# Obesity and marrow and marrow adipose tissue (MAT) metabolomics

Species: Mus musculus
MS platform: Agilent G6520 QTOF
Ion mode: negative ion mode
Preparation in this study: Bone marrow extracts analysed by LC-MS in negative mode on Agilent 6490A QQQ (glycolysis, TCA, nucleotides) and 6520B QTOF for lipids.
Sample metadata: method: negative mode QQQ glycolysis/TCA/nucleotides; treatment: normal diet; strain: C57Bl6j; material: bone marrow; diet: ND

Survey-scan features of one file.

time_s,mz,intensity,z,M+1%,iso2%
123,185.085,2.0e3,-,-,-
123,269.142,1.9e3,-,-,-
123,469.232,1.8e3,-,-,-
123,528.298,1.8e3,-,-,-
123,419.240,1.7e3,-,-,-
123,668.589,1.7e3,-,-,-
123,533.314,1.7e3,-,-,-
123,422.170,1.7e3,-,-,-
123,463.287,1.6e3,-,-,-
123,525.277,1.6e3,-,-,-
123,459.252,1.5e3,-,-,-
123,489.278,1.4e3,-,-,-
123,195.103,1.4e3,-,-,-
124,531.318,3.9e3,-,-,-
124,301.167,2.9e3,-,-,-
124,357.192,2.6e3,-,-,-
124,299.151,2.5e3,-,-,-
124,112.052,2.1e3,-,-,-
124,119.036,1.7e3,-,-,-
124,627.349,1.6e3,-,-,-
124,325.155,1.6e3,-,-,-
124,384.312,1.5e3,-,-,-
124,139.076,1.3e3,-,-,-
124,137.062,1.3e3,-,-,-
124,559.476,1.2e3,-,-,-
124,257.241,1.1e3,-,-,-
124,275.151,1.1e3,-,-,-
125,155.072,5.5e3,-,-,-
125,602.331,4.6e3,1,45,58
125,175.046,3.0e3,-,-,-
125,377.091,2.2e3,-,-,-
125,343.188,1.5e3,-,-,-
125,87.010,1.4e3,-,-,-
125,347.180,1.4e3,-,-,-
126,267.117,2.5e3,-,-,-
126,359.201,2.0e3,-,-,-
126,151.067,1.9e3,-,-,-
126,211.102,1.8e3,-,-,-
126,547.325,1.3e3,-,-,-
126,361.204,1.3e3,-,-,-
127,134.050,5.0e3,-,-,-
127,301.109,4.5e3,-,-,-
127,317.163,3.1e3,-,-,-
127,356.109,2.3e3,-,-,-
127,273.137,2.0e3,-,-,-
127,331.174,1.8e3,-,-,-
127,200.057,1.4e3,-,-,-
127,261.140,1.3e3,-,-,-
127,110.028,1.2e3,-,-,-
128,207.072,2.3e3,-,-,-
129,455.213,2.9e3,-,-,-
129,511.248,1.7e3,-,-,-
129,481.222,1.6e3,-,-,-
129,144.047,1.6e3,-,-,-
129,260.075,1.3e3,-,-,-
129,351.143,1.1e3,-,-,-
130,469.221,3.5e3,-,-,-
130,409.173,2.3e3,1,30,-
130,395.175,2.2e3,-,-,-
130,325.143,2.1e3,-,-,-
130,599.308,1.4e3,-,-,-
130,560.325,1.2e3,-,-,-
131,453.212,2.4e3,-,-,-
131,337.139,1.4e3,-,-,-
131,221.156,1.3e3,-,-,-
131,553.299,1.3e3,-,-,-
131,543.270,1.2e3,-,-,-
131,361.099,1.2e3,-,-,-
131,343.146,1.2e3,-,-,-
131,613.305,1.0e3,-,-,-
132,439.209,2.2e3,-,-,-
132,513.249,2.0e3,-,-,-
132,485.228,1.9e3,1,30,-
132,495.237,1.4e3,-,-,-
133,413.192,3.2e3,-,-,-
133,467.213,2.4e3,1,30,-
133,583.293,1.4e3,-,-,-
134,411.181,4.0e3,-,-,-
134,427.187,3.2e3,1,20,-
134,483.221,2.0e3,1,29,-
134,259.064,1.5e3,-,-,-
134,541.265,1.4e3,-,-,-
135,275.058,3.7e3,-,-,-
135,293.064,2.2e3,-,-,-
135,365.148,1.6e3,-,-,-
136,217.041,4.4e3,-,-,-
136,247.043,3.5e3,-,-,-
136,353.143,3.4e3,-,-,-
136,245.049,3.3e3,-,-,-
136,367.151,2.6e3,-,-,-
136,136.892,2.2e3,-,-,-
136,272.057,1.9e3,-,-,-
136,497.237,1.8e3,-,-,-
136,443.197,1.7e3,-,-,-
136,199.039,1.7e3,-,-,-
136,543.260,1.7e3,-,-,-
136,509.268,1.5e3,-,-,-
136,110.025,1.5e3,-,-,-
136,262.063,1.4e3,-,-,-
136,515.256,1.3e3,-,-,-
136,587.304,1.2e3,-,-,-
136,168.990,1.1e3,-,-,-
136,343.997,1.0e3,-,-,-
137,302.070,4.2e3,1,21,41
137,355.149,3.0e3,-,-,-
137,369.147,2.5e3,-,-,-
137,527.262,2.3e3,-,-,-
137,415.194,1.7e3,-,-,-
137,389.242,1.6e3,-,-,-
137,261.062,1.2e3,-,-,-
137,412.185,1.0e3,-,-,-
137,501.239,1.0e3,-,-,-
138,233.156,4.6e3,-,-,-
138,471.229,2.6e3,-,-,-
138,383.161,2.3e3,-,-,-
138,439.206,1.9e3,1,29,-
138,309.116,1.7e3,-,-,-
138,185.022,1.4e3,-,-,-
138,208.099,1.3e3,-,-,-
138,955.975,1.3e3,-,-,-
139,191.021,4.0e3,-,-,-
139,261.138,3.2e3,-,-,-
139,523.286,2.9e3,-,-,-
139,507.291,1.9e3,-,-,-
139,371.157,1.7e3,-,-,-
139,299.126,1.6e3,-,-,-
139,385.161,1.4e3,-,-,-
140,302.185,5.1e3,-,-,-
140,330.218,5.0e3,-,-,-
140,487.304,4.7e3,-,-,-
140,173.010,4.0e3,-,-,-
140,544.346,3.7e3,-,-,-
140,208.987,2.3e3,-,-,-
140,57.036,2.0e3,-,-,-
140,85.030,1.9e3,-,-,-
140,99.011,1.8e3,-,-,-
140,292.243,1.4e3,-,-,-
141,599.452,2.9e3,-,-,-
141,477.330,2.1e3,-,-,-
141,893.589,2.0e3,-,-,-
142,708.499,5.2e3,-,-,-
142,121.042,5.2e3,-,-,-
142,674.512,5.1e3,1,51,-
142,626.352,3.9e3,-,-,-
142,686.496,3.6e3,-,-,-
142,566.384,3.4e3,-,-,-
142,733.508,3.0e3,-,-,-
142,225.126,2.9e3,-,-,-
142,862.557,2.8e3,-,-,-
142,892.607,2.6e3,-,-,-
142,690.510,2.5e3,-,-,-
142,435.262,2.3e3,-,-,-
142,552.330,2.2e3,-,-,-
142,719.515,1.9e3,-,-,-
142,684.500,1.8e3,-,-,-
142,433.239,1.5e3,-,-,-
142,878.594,1.5e3,-,-,-
142,327.236,1.4e3,-,-,-
143,883.519,4.3e3,-,-,-
143,732.516,3.9e3,-,-,-
143,669.465,2.8e3,1,70,-
143,685.494,2.8e3,-,-,-
143,885.537,2.6e3,-,-,-
143,498.933,2.3e3,-,-,-
143,433.335,2.2e3,-,-,-
143,600.457,1.9e3,-,-,-
143,671.489,1.8e3,-,-,-
143,479.354,1.7e3,-,-,-
143,642.486,1.7e3,-,-,-
143,282.254,1.0e3,-,-,-
143,662.465,1.0e3,-,-,-
144,687.530,4.3e3,-,-,-
144,356.107,4.2e3,1,18,-
144,296.085,3.8e3,-,-,-
144,695.536,2.6e3,-,-,-
144,681.529,2.5e3,-,-,-
144,659.506,1.5e3,-,-,-
144,569.380,1.1e3,-,-,-
144,667.514,1.0e3,-,-,-
145,301.106,3.5e3,-,-,-
145,632.496,3.4e3,-,-,-
146,603.459,3.0e3,-,-,-
146,393.270,1.7e3,-,-,-
146,147.031,1.2e3,-,-,-
147,629.397,4.8e3,1,42,-
147,279.234,2.5e3,-,-,-
147,275.057,1.3e3,-,-,-
147,302.077,1.2e3,-,-,-
147,217.039,1.1e3,-,-,-
147,377.090,1.1e3,-,-,-
147,151.062,1.0e3,-,-,-
148,733.453,5.2e3,1,40,-
148,349.244,3.0e3,-,-,-
148,112.050,2.1e3,-,-,-
148,439.193,2.1e3,-,-,-
148,227.069,1.9e3,-,-,-
148,625.474,1.8e3,-,-,-
148,560.433,1.6e3,-,-,-
148,226.083,1.2e3,-,-,-
149,483.304,4.4e3,-,-,-
